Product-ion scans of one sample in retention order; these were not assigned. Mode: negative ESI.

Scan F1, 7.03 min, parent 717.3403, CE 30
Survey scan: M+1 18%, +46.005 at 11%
strong (>30%): 717.3479
medium (5-30%): 717.2936 717.3997

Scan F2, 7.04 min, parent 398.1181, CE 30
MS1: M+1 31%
strong (>30%): 61.9896

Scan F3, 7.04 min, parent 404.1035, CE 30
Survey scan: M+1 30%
strong (>30%): 61.9883
medium (5-30%): 316.1643

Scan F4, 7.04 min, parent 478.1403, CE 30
strong (>30%): 61.9895

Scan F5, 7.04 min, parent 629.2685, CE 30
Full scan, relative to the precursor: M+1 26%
strong (>30%): 629.2693
weak (<5%): 483.1876 612.2352

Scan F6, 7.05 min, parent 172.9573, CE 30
strong (>30%): 136.9372
medium (5-30%): 76.9705 154.9461

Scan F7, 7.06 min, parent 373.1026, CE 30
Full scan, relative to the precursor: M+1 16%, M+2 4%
strong (>30%): 319.0788
medium (5-30%): 61.9876

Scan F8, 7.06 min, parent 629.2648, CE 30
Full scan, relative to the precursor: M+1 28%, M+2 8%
strong (>30%): 629.2643
weak (<5%): 514.2523 611.2543

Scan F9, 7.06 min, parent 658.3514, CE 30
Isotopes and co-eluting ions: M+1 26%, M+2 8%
strong (>30%): 640.3081 658.3502
medium (5-30%): 640.2690

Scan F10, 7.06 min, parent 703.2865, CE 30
strong (>30%): 685.2767 703.2780 703.2909
medium (5-30%): 414.1588 685.3006

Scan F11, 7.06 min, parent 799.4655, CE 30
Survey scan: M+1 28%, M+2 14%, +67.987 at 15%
strong (>30%): 799.4758
medium (5-30%): 755.4557 781.3286
weak (<5%): 141.0264

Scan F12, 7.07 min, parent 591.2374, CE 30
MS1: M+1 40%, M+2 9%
strong (>30%): 591.2339
medium (5-30%): 384.1946 455.2171 500.2132 527.2435 527.2809 573.2336
weak (<5%): 59.0162 141.0179

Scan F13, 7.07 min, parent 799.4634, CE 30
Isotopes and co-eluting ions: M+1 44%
strong (>30%): 799.4675
weak (<5%): 141.0114 711.3842 755.4140 755.4468 755.4615

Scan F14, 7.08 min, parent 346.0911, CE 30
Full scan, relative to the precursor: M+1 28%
strong (>30%): 186.0344 319.0740
medium (5-30%): 61.9886 134.0450 169.0059 319.0815
weak (<5%): 78.9575

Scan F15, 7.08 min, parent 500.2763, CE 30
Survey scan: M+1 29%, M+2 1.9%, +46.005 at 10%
strong (>30%): 145.0982 211.1168 229.1327 314.2159 356.0225 385.2523

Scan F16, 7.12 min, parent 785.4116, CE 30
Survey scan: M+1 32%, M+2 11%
strong (>30%): 785.4145
weak (<5%): 141.0165 767.3224

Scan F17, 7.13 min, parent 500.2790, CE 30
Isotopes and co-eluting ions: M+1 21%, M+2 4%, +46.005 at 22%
strong (>30%): 500.2863
medium (5-30%): 418.8557
weak (<5%): 145.0957

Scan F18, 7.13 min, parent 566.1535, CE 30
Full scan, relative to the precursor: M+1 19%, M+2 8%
strong (>30%): 61.9885

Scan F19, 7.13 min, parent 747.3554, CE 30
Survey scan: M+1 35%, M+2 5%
strong (>30%): 747.3553
medium (5-30%): 729.3514
weak (<5%): 717.3440

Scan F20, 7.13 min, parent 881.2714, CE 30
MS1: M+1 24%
strong (>30%): 881.2534 881.2790
medium (5-30%): 881.3873 881.4570

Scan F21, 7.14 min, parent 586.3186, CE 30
strong (>30%): 504.1479 542.8093 584.4464 586.3099
medium (5-30%): 128.0303 256.1195 559.2463

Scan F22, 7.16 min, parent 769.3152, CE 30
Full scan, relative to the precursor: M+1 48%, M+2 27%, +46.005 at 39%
strong (>30%): 265.1447

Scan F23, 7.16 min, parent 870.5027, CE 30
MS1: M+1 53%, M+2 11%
strong (>30%): 870.5013
weak (<5%): 826.4711

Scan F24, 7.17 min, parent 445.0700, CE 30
strong (>30%): 78.9592 201.9649 383.9929
medium (5-30%): 60.9968 158.9204 265.1486 272.9557 304.0293 322.0360 382.7929
weak (<5%): 322.0516

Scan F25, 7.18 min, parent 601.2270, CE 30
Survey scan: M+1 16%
strong (>30%): 601.2311
weak (<5%): 130.0621 210.0508 227.0781 242.0749 244.1091 259.0968 309.6683 358.1328 358.1527 358.1608 455.1645 470.1496 513.1874 557.2774 557.3006 567.1579 567.1846 583.2094 583.2399 583.2772 583.2958 584.1940 584.2170 599.3199

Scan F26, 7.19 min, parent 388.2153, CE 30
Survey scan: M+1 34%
strong (>30%): 59.0168 145.1002 344.2038

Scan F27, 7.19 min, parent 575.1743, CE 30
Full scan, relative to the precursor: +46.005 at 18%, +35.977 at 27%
strong (>30%): 125.0040 265.1477 455.1437
medium (5-30%): 59.0152

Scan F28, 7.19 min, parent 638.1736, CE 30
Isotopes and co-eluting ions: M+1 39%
strong (>30%): 61.9905 638.1741

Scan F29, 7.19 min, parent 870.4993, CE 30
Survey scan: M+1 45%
strong (>30%): 870.5018
medium (5-30%): 826.4808
weak (<5%): 764.7950 852.4756

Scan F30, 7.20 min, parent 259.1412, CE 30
strong (>30%): 61.9884 131.0805 158.9825 196.9142 198.9585 199.1704 214.9160 240.9008 240.9335
medium (5-30%): 42.9994

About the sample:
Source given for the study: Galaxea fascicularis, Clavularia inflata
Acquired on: ABI Sciex 6600 TripleTOF
Preparation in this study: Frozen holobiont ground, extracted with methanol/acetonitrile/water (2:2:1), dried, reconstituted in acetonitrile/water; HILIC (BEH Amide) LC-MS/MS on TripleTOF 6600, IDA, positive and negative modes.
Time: 72 h
Method: HILIC, negative mode
Material: whole coral holobiont
Treatment: control (27 °C)
Sample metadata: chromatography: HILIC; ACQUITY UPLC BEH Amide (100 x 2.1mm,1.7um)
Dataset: Lineage-Specific Thermal Tolerance Mechanisms in Stony and Soft Corals: Insights from Photophysiology and Metabolomics
